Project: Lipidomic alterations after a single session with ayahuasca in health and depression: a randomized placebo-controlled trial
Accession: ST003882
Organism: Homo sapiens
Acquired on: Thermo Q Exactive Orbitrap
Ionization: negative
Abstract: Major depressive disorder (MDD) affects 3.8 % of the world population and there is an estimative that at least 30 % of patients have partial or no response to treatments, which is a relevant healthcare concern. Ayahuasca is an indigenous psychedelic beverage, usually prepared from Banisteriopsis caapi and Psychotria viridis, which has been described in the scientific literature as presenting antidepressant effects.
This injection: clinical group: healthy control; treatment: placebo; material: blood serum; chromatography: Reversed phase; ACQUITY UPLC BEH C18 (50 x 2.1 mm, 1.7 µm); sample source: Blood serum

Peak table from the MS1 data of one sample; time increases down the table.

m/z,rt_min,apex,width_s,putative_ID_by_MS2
346.8788,0.81,1.4e6,3,
391.9084,0.81,1.4e6,2,
328.9590,0.81,1.0e6,4,
370.8687,0.81,9.8e5,3,
233.9242,0.81,9.2e5,10,
268.9015,0.81,8.9e5,4,
234.9215,0.81,6.7e5,4,
200.9452,0.81,5.7e5,6,
142.0202,0.83,2.7e6,12,
119.9470,0.83,1.7e6,7,
121.9441,0.83,5.5e5,7,
141.0113,0.85,5.0e5,9,
146.9659,0.86,1.7e7,7,
167.9317,0.86,2.6e6,8,
169.9288,0.86,8.3e5,7,
293.1760,0.87,2.8e6,4,
127.0013,0.87,2.0e6,12,
146.0459,0.87,9.7e5,6,C5H8NO4-
311.1402,0.87,9.0e5,6,
387.0262,0.87,6.4e5,27,
242.1762,0.87,5.0e5,5,
374.8945,0.92,7.1e5,64,
314.9281,0.93,1.3e6,153,
242.0517,0.94,5.5e6,5,C6H12NO9-
119.0350,0.94,1.1e6,4,
269.0881,0.94,9.3e5,7,C9H17O9-
171.0275,0.94,6.8e5,9,
215.0328,0.95,2.2e7,5,
179.0561,0.95,8.1e6,4,
239.0772,0.95,1.2e6,4,
113.0245,0.95,9.7e5,4,
143.0349,0.95,8.4e5,5,
101.0244,0.95,6.0e5,5,C4H5O3-
142.0202,0.97,3.0e6,8,
161.0455,0.97,2.1e6,6,
305.0233,0.97,1.7e6,35,
223.0823,0.97,1.2e6,4,C8H15O7-
435.2024,1.03,7.3e6,5,C23H31O8-
438.1769,1.03,8.7e5,5,
411.1579,1.04,1.2e6,5,
127.0013,1.05,1.9e6,18,
180.0666,1.05,1.5e6,7,
232.9790,1.05,1.3e6,238,
297.1344,1.05,6.0e5,5,
217.0029,1.07,9.1e6,15,
299.0061,1.07,1.8e6,4,
381.0092,1.07,5.8e5,5,
477.2129,1.08,1.7e6,5,
311.1687,1.08,1.1e6,10,
130.0873,1.09,1.3e6,2,
203.0827,1.10,1.7e6,7,
221.0666,1.13,7.2e5,3,
130.0873,1.14,4.5e6,6,
164.0717,1.14,1.9e6,8,
116.0717,1.14,1.2e6,8,C5H10NO2-
212.0905,1.14,8.2e5,8,
145.0618,1.20,1.2e6,11,C5H9N2O3-
325.1843,1.22,1.2e6,10,C18H29O3S-
179.0714,1.22,6.6e5,5,
156.9908,1.37,4.6e6,19,
339.1999,1.37,7.6e5,9,
473.2180,1.40,1.0e6,11,
448.1744,1.55,1.5e6,4,
445.1997,1.55,8.9e5,5,
421.1554,1.55,8.5e5,4,
233.1034,1.58,1.1e6,5,
169.9288,1.71,1.0e6,53,
292.8916,1.76,1.3e6,53,
468.2817,1.76,8.1e5,54,
310.9021,1.78,1.4e6,53,
313.9310,1.80,1.5e6,49,
391.9084,1.82,5.6e5,30,
167.9317,1.84,3.2e6,53,
146.9659,1.85,2.2e7,53,
119.9470,1.85,1.4e6,53,
396.9307,1.87,7.7e5,13,
254.9611,1.89,2.7e6,20,
485.0032,1.89,7.0e5,4,
200.9451,1.89,5.6e5,10,
141.0169,1.90,2.9e8,6,
305.0230,1.90,5.5e7,4,
387.0262,1.90,4.0e7,4,
223.0199,1.90,3.5e7,5,
469.0292,1.90,1.8e7,4,
551.0323,1.90,9.3e6,4,
127.0013,1.90,9.2e6,6,
633.0355,1.90,4.5e6,4,
373.0104,1.90,4.2e6,4,
291.0075,1.90,3.2e6,5,
455.0135,1.90,2.2e6,4,
715.0387,1.90,2.0e6,4,
537.0166,1.90,1.7e6,4,
209.0043,1.90,1.6e6,5,
143.9912,1.90,1.5e6,5,
440.9491,1.90,1.3e6,6,
116.9725,1.90,1.1e6,7,
403.0000,1.90,1.1e6,5,
362.9818,1.90,9.1e5,4,
522.9521,1.90,8.8e5,5,
381.0091,1.90,8.8e5,7,
276.9430,1.90,7.8e5,7,
427.0184,1.90,7.6e5,4,
619.0196,1.90,7.5e5,4,
263.0126,1.90,7.4e5,4,
320.9970,1.90,7.4e5,7,
604.9556,1.90,6.9e5,4,
500.9703,1.90,6.5e5,5,
463.0123,1.90,5.9e5,6,
797.0420,1.90,5.7e5,3,
444.9847,1.90,5.7e5,4,
478.9341,1.90,5.2e5,8,
582.9195,1.90,5.0e5,5,
686.9578,1.90,4.9e5,4,
345.0155,1.92,1.4e6,5,
336.9641,1.92,1.2e6,7,
418.9671,1.92,1.1e6,7,
358.9460,1.93,1.4e6,7,
418.9129,1.93,6.7e5,8,
500.9160,1.93,6.5e5,7,
336.9098,1.94,4.9e5,10,
146.9659,1.99,2.0e7,209,
119.9470,1.99,1.1e6,72,
277.2174,2.10,1.1e6,7,
127.0013,2.14,2.3e6,16,
374.8945,2.15,6.9e5,86,
227.2017,2.20,2.6e6,7,C14H27O2-
327.2330,2.25,1.5e6,6,
127.0013,2.25,1.4e6,11,
156.9907,2.29,4.7e6,8,
142.0202,2.30,1.9e6,7,
253.2173,2.47,3.2e6,7,
127.0013,2.51,1.3e6,14,
169.9288,2.52,1.1e6,207,
292.9460,2.61,5.5e5,148,
303.2329,2.67,2.4e6,7,
310.9021,2.84,1.8e6,165,
292.8916,2.95,1.7e6,160,
232.9246,2.96,5.5e6,176,
279.2330,2.98,1.8e7,7,
233.9242,2.98,8.0e5,179,
370.8687,2.98,7.8e5,144,
361.2360,2.98,7.5e5,7,
375.2208,2.98,7.0e5,6,
234.9215,3.03,5.6e5,179,
361.1872,3.15,3.9e6,6,
301.1660,3.15,3.6e6,6,
167.9317,3.19,3.4e6,207,
364.8891,3.21,6.5e5,155,
209.9690,3.24,5.2e5,206,
270.9261,3.28,5.7e5,68,
456.9954,3.30,8.5e5,46,
216.9920,3.30,5.2e5,63,
391.9082,3.36,9.4e5,142,
236.9922,3.37,3.8e6,28,
237.9925,3.37,6.0e5,23,
201.0256,3.38,2.6e7,26,
283.0287,3.38,2.4e6,27,
254.9487,3.38,2.1e6,24,
286.9121,3.38,2.1e6,189,
238.9895,3.38,6.7e5,20,
374.9922,3.39,2.8e6,36,
359.0147,3.39,2.1e6,18,
187.0099,3.39,9.7e5,26,
255.9486,3.42,4.9e5,19,
218.0063,3.43,4.8e6,60,
313.9310,3.47,2.7e6,178,
235.9536,3.57,1.2e6,204,
288.9091,3.57,9.1e5,187,
210.9317,3.57,8.2e5,360,
208.9347,3.68,2.1e6,360,
361.2596,3.80,6.6e5,7,C19H37O6-
255.2330,3.96,2.5e7,7,
337.2361,3.96,9.0e5,7,
351.2208,3.96,8.7e5,7,
281.2486,4.41,3.4e7,7,
377.2365,4.41,1.5e6,6,
363.2517,4.41,1.3e6,7,
119.9470,4.77,1.0e6,313,
269.2488,4.90,8.9e5,7,
375.1848,5.18,6.5e5,6,
389.2911,5.21,4.0e6,7,
695.3122,5.21,3.1e6,6,
441.2630,5.43,9.1e6,6,
124.9914,5.43,1.5e6,10,
519.2790,5.43,1.1e6,6,
353.0138,5.43,9.9e5,4,
470.2794,5.43,9.2e5,7,
489.2477,5.43,8.9e5,7,
540.3213,5.43,7.1e5,5,
380.0327,5.43,6.6e5,6,
389.2911,5.45,8.9e7,6,
365.2464,5.45,9.4e6,5,
375.2753,5.45,1.8e6,6,
578.3464,5.61,8.5e5,10,
391.9083,5.68,5.1e5,150,
365.2672,5.82,7.2e5,6,
379.2522,5.82,6.3e5,7,
283.2643,5.84,1.9e7,7,
554.3465,6.36,6.1e5,9,
167.9317,6.82,3.4e6,149,
